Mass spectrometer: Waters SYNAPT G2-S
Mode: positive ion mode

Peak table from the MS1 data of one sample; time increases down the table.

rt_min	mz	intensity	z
0.36	464.975	5.6e2	-
0.37	1025.283	3.8e2	-
0.37	981.268	8.7e2	-
0.37	236.990	5.0e2	-
0.37	362.362	3.7e2	-
0.38	281.043	4.1e2	-
0.41	762.204	7.3e2	-
0.44	237.054	5.0e2	-
0.45	121.037	3.6e2	-
0.46	688.193	4.4e2	-
0.46	230.244	5.5e2	-
0.47	221.078	6.0e2	-
0.47	1057.263	6.5e2	-
0.47	1095.306	8.0e2	-
0.47	459.471	4.0e2	-
0.48	275.042	3.8e2	-
0.48	1129.298	8.8e2	-
0.48	539.149	4.0e2	-
0.48	950.272	6.6e2	-
0.48	219.082	5.9e2	-
0.49	1171.325	5.5e2	-
0.53	1098.299	6.8e2	1
0.53	1096.312	4.6e2	-
0.53	1023.298	3.7e2	-
0.54	1132.277	4.0e2	-
0.54	877.243	4.3e2	1
0.58	1057.281	5.9e2	-
0.60	1131.301	4.1e2	-
0.61	613.173	5.0e2	-
0.61	230.243	4.1e2	-
0.63	263.101	5.7e2	-
0.63	876.247	6.6e2	-
0.63	141.034	5.5e2	-
0.63	459.462	4.8e2	1
0.63	1169.302	3.8e2	-
0.63	1170.314	7.5e2	1
0.63	800.233	7.1e2	-
0.64	1056.286	7.9e2	-
0.64	237.056	6.1e2	-
0.64	910.233	6.1e2	-
0.64	550.616	5.8e2	1
0.64	1023.268	4.5e2	-
0.65	1128.305	4.8e2	-
0.65	361.086	3.8e2	-
0.67	1170.329	4.1e2	-
0.67	129.034	5.1e2	-
0.68	161.041	5.5e2	-
0.68	1099.296	4.3e2	-
0.68	427.072	4.0e2	-
0.68	801.231	5.5e2	-
0.69	1131.273	4.8e2	-
0.69	101.004	4.4e2	-
0.69	538.152	5.8e2	-
0.69	1098.298	7.9e2	-
0.69	336.092	4.4e2	-
0.69	983.241	4.1e2	-
0.69	237.059	4.1e2	-
0.70	688.181	5.8e2	-
0.70	1025.280	4.7e2	1
0.70	1169.326	7.3e2	-
0.70	1131.289	7.2e2	-
0.70	951.262	5.4e2	-
0.71	1023.291	8.6e2	-
0.71	909.246	7.2e2	-
0.71	836.213	5.2e2	-
0.71	1172.316	4.7e2	-
0.71	297.141	4.2e2	-
0.71	762.200	7.4e2	-
0.79	98.974	8.6e2	-
0.80	141.034	6.3e2	-
0.80	875.260	4.3e2	-
0.80	346.169	5.2e2	-
0.81	836.221	5.5e2	-
0.81	688.186	4.9e2	-
0.81	801.226	6.5e2	1
0.81	950.255	7.1e2	-
0.81	1098.306	4.5e2	-
0.82	92.999	5.0e2	-
0.83	1170.302	6.5e2	1
0.83	1058.256	4.1e2	-
0.83	119.014	3.8e2	-
0.83	252.034	4.3e2	-
0.83	762.207	4.2e2	-
0.84	253.028	5.4e2	-
0.85	163.038	3.7e2	-
0.85	538.158	4.0e2	-
0.86	550.618	4.2e2	-
0.86	1099.308	3.8e2	-
0.86	237.019	5.4e2	-
0.86	487.495	5.1e2	-
0.86	113.003	4.3e2	-
0.86	1169.301	3.9e2	-
0.87	1057.280	6.6e2	1
0.87	763.204	4.5e2	-
0.87	242.279	4.0e2	-
0.87	1170.317	6.4e2	-
0.87	876.248	6.3e2	-
0.87	1172.333	4.0e2	-
0.88	873.236	6.3e2	-
0.88	1130.278	5.9e2	-
0.88	800.228	7.2e2	1
0.88	191.069	7.8e2	-
0.88	688.179	4.8e2	-
0.92	762.210	5.6e2	-
0.92	1173.315	3.9e2	1
0.93	115.019	6.6e2	-
0.93	801.229	5.2e2	1
0.93	285.327	3.7e2	-
0.93	459.465	5.7e2	-
0.93	1132.287	5.3e2	-
0.93	550.612	4.7e2	-
0.93	910.244	3.8e2	-
0.94	876.243	6.0e2	-
0.97	613.172	6.0e2	-
0.97	103.019	4.3e2	-
1.00	1128.297	6.7e2	-
1.00	252.031	6.1e2	-
1.00	237.019	4.2e2	-
1.01	984.261	5.3e2	-
1.01	382.918	4.4e2	-
1.01	308.987	3.6e2	-
1.02	161.040	4.9e2	-
1.02	1170.314	7.7e2	1
1.03	253.027	5.4e2	-
1.03	361.086	4.2e2	-
1.03	801.226	4.7e2	-
1.03	910.235	5.2e2	-
1.03	427.071	4.2e2	-
1.04	550.617	5.0e2	-
1.04	877.242	4.9e2	-
1.04	463.095	4.1e2	-
1.05	688.184	5.3e2	-
1.05	1023.267	6.2e2	-
1.05	1131.296	6.1e2	-
1.09	459.469	5.5e2	-
1.10	836.220	6.2e2	-
1.10	1024.279	8.9e2	-
1.10	1171.312	7.4e2	-
1.10	800.236	5.2e2	-
1.10	252.028	4.3e2	-
1.10	230.103	3.7e2	-
1.11	324.954	3.8e2	-
1.13	1169.306	4.8e2	-
1.14	710.189	5.7e2	1
1.14	985.250	4.1e2	-
1.15	1098.296	8.4e2	-
1.16	253.027	6.6e2	-
1.16	1055.288	6.5e2	-
1.16	950.269	5.6e2	-
1.16	355.062	4.3e2	-
1.16	1099.300	4.4e2	-
1.18	836.224	7.1e2	-
1.18	800.233	6.1e2	-
1.19	801.228	7.6e2	-
1.19	1171.326	4.6e2	-
1.19	801.235	4.6e2	-
1.19	258.272	3.8e2	-
1.20	835.229	4.8e2	-
1.23	763.199	3.7e2	-
1.26	119.014	4.3e2	-
1.27	336.092	5.8e2	-
1.27	910.238	5.0e2	-
1.27	129.034	4.5e2	-
1.27	762.213	3.6e2	-
1.27	1172.304	5.1e2	-
1.30	237.054	5.4e2	-
1.30	1058.265	3.7e2	-
1.30	537.149	7.0e2	-
1.30	1130.303	4.8e2	-
1.32	252.027	3.7e2	-
1.32	427.064	4.2e2	-
1.32	1026.278	3.8e2	-
1.32	258.274	3.9e2	-
1.33	92.999	4.2e2	-
1.33	1173.311	4.0e2	-
1.33	1024.268	5.4e2	-
1.34	1097.305	7.4e2	-
1.34	346.168	4.2e2	-
1.34	910.233	5.9e2	-
1.34	613.164	4.7e2	-
1.34	613.171	7.2e2	-
1.34	950.250	4.7e2	-
1.34	515.531	4.1e2	-
1.34	950.274	3.7e2	-
1.35	876.245	8.1e2	-
1.35	1172.311	6.3e2	-
1.35	800.236	6.0e2	-
1.35	1095.284	6.2e2	-
1.35	1025.279	6.2e2	-
1.35	950.263	8.3e2	1
1.35	362.363	3.8e2	-
1.36	761.197	8.7e2	-
1.36	688.186	5.9e2	-
1.36	119.014	4.2e2	-
1.36	230.243	4.2e2	-
1.36	984.261	3.8e2	-
1.36	427.076	3.7e2	-
1.37	800.228	7.7e2	-
1.37	98.974	5.9e2	-
1.37	1131.274	4.4e2	-
1.38	253.028	5.7e2	-
1.38	163.038	3.9e2	-
1.38	429.077	4.2e2	-
1.39	459.463	4.9e2	-
1.39	1173.312	4.5e2	-
1.39	459.466	6.8e2	-
1.39	161.041	4.9e2	-
1.39	1025.288	3.9e2	-
1.40	1169.316	8.2e2	-
1.40	836.217	5.7e2	-
1.40	427.069	5.3e2	-
1.44	308.986	3.7e2	-
1.51	1098.281	3.8e2	-
1.51	263.101	4.4e2	-
1.51	161.043	5.2e2	-
1.51	230.101	5.2e2	-
1.51	112.894	4.1e2	-
1.52	984.251	5.9e2	-
1.52	877.244	4.8e2	1
1.52	362.360	3.7e2	-
1.53	236.990	5.4e2	-
1.53	688.182	5.0e2	-
1.53	1025.280	4.8e2	-
1.53	447.122	3.9e2	-
1.54	1170.314	8.8e2	-
1.54	876.254	7.0e2	-
1.54	538.151	5.8e2	-
1.54	92.999	4.6e2	-
1.55	876.244	6.3e2	-
1.55	909.247	5.5e2	-
1.55	951.254	4.5e2	1
1.55	336.089	3.6e2	-
1.55	983.263	5.6e2	-
1.56	1058.266	5.0e2	-
1.56	240.228	4.3e2	-
1.56	487.494	4.4e2	-
1.56	1131.281	6.7e2	1
1.56	801.229	6.1e2	-
1.60	877.248	4.9e2	-
1.61	1058.279	5.5e2	-
1.61	362.361	4.7e2	-
1.61	762.208	4.4e2	-
1.62	1058.268	5.8e2	-
1.62	876.238	5.2e2	-
1.63	1131.290	6.1e2	1
1.63	459.470	5.3e2	-
1.63	1025.278	4.5e2	-
1.63	1172.314	5.2e2	-
1.64	613.171	5.7e2	-
1.64	258.273	4.7e2	-
1.66	103.019	4.6e2	-
1.70	1170.315	8.7e2	-
1.70	253.027	6.1e2	-
1.70	336.093	6.1e2	-
1.70	308.985	4.5e2	-
1.70	1098.306	4.1e2	-
1.70	261.055	8.1e2	-
1.70	1173.315	4.7e2	-
1.70	427.073	3.6e2	-
1.71	1057.277	8.4e2	-
1.71	613.164	5.3e2	-
1.71	802.228	4.6e2	-
1.71	550.612	4.3e2	-
1.71	346.171	7.4e2	-
1.71	1170.328	5.1e2	-
1.71	237.019	4.1e2	-
1.72	1171.315	8.5e2	-
1.72	486.498	6.2e2	-
1.72	1129.301	5.7e2	-
1.73	463.096	3.9e2	-
1.73	411.105	3.8e2	-
1.73	751.211	3.8e2	-
1.73	762.200	7.4e2	-
1.73	1169.315	6.8e2	-
1.73	836.219	5.9e2	-
1.73	688.183	5.4e2	1
1.73	910.235	4.5e2	-
1.73	1130.298	8.0e2	-
1.73	1128.279	5.5e2	-
1.77	1097.306	6.4e2	-
1.78	1172.317	5.1e2	-
1.80	1057.273	7.7e2	-
1.80	336.092	5.1e2	-
1.81	1172.304	4.0e2	-
1.84	910.242	5.3e2	-
1.84	113.003	3.6e2	-
1.84	1025.279	5.7e2	-
1.84	324.955	4.5e2	-
1.84	92.999	4.5e2	-
1.85	800.237	6.9e2	-
1.85	836.223	5.2e2	-
1.85	1132.290	4.4e2	-
1.85	952.261	3.7e2	-
1.85	252.031	6.2e2	-
1.85	984.255	5.8e2	-
1.86	951.261	5.9e2	-
1.86	876.245	7.8e2	-
1.86	751.217	4.5e2	-
1.86	463.095	4.0e2	-
1.87	355.061	4.2e2	-
1.87	129.034	3.9e2	-
1.87	1171.304	6.7e2	-
1.87	237.054	6.0e2	-
1.87	487.495	5.8e2	-
1.87	762.206	5.8e2	-
1.88	346.171	5.0e2	1
1.88	950.267	7.0e2	-
1.88	104.998	3.7e2	-
1.89	1023.290	8.8e2	-
1.89	1099.298	5.1e2	-
1.89	876.252	5.1e2	-
1.89	1025.281	5.0e2	-
1.89	107.014	4.9e2	-
1.89	1058.268	4.9e2	-
1.89	1173.306	4.1e2	-
1.89	1132.295	3.7e2	-
1.89	1170.310	6.0e2	-
1.89	1132.283	3.7e2	1
1.90	1130.272	4.0e2	-
1.90	515.524	8.8e2	-
1.90	230.244	3.9e2	-
1.90	217.045	3.8e2	-
1.93	242.277	7.9e2	-
1.93	1170.320	7.5e2	-
1.93	663.440	5.4e2	-
1.96	688.182	5.0e2	-
1.96	550.614	6.2e2	-
1.96	466.526	4.7e2	-
1.98	508.534	8.6e2	-
1.98	103.019	4.6e2	-
2.01	950.249	3.8e2	-
2.02	113.004	5.1e2	-
2.02	161.041	4.9e2	-
2.02	799.219	4.0e2	1
2.02	509.537	3.9e2	-
2.02	115.019	7.1e2	-
2.02	1131.298	4.6e2	-
2.02	611.631	4.0e2	1
2.03	1055.286	4.9e2	-
2.03	1171.325	6.2e2	-
2.03	1024.285	5.5e2	-
2.04	103.019	3.7e2	-
2.04	909.238	8.6e2	-
2.04	1171.296	4.1e2	-
2.04	576.398	6.7e2	1
2.04	688.187	5.8e2	-
2.04	463.098	4.4e2	-
2.04	550.619	4.4e2	-
2.04	1130.271	3.8e2	-
2.05	502.362	3.9e2	-
2.05	664.446	6.2e2	-
2.05	620.422	5.8e2	-
2.05	1058.271	4.7e2	1
2.05	1130.299	5.5e2	-
2.05	590.414	4.2e2	-
2.05	532.375	4.2e2	1
2.06	336.092	5.5e2	-
2.06	708.474	4.2e2	-
2.06	1098.308	4.0e2	-
2.06	951.255	3.7e2	-
2.07	458.337	4.1e2	-
2.07	983.252	7.4e2	-
2.07	1057.274	6.9e2	-
2.07	532.370	4.1e2	1
2.07	463.095	4.1e2	-
2.07	1132.293	4.0e2	-
2.07	1129.292	7.9e2	-
2.07	613.168	7.1e2	-
2.07	295.249	5.7e2	-
2.07	230.101	5.6e2	-
2.07	488.345	3.8e2	-
2.08	240.263	7.3e2	-
2.08	1169.314	6.7e2	1
2.08	230.242	4.2e2	-
2.08	281.045	4.0e2	-
2.08	1022.270	7.5e2	-
2.09	538.151	7.5e2	-
2.09	1172.317	4.8e2	-
2.09	236.990	4.4e2	-
2.10	1095.305	8.3e2	-
2.10	252.031	6.6e2	-
2.10	141.034	6.5e2	-
2.10	488.290	4.6e2	-
2.10	751.216	4.5e2	-
2.10	522.586	3.7e2	-
2.10	488.348	3.6e2	-
2.10	242.278	6.5e2	-
2.10	237.054	5.9e2	-
2.10	876.237	4.8e2	-
2.10	710.187	4.3e2	-
2.10	355.064	4.1e2	-
2.10	1057.264	7.9e2	-
2.10	1131.287	6.3e2	-
2.10	258.273	3.6e2	-
2.13	119.083	6.3e2	-
2.13	59.060	4.8e2	-
2.13	516.284	5.1e2	-
2.13	459.467	4.1e2	-
2.21	801.228	5.9e2	-
2.21	1096.304	6.2e2	-
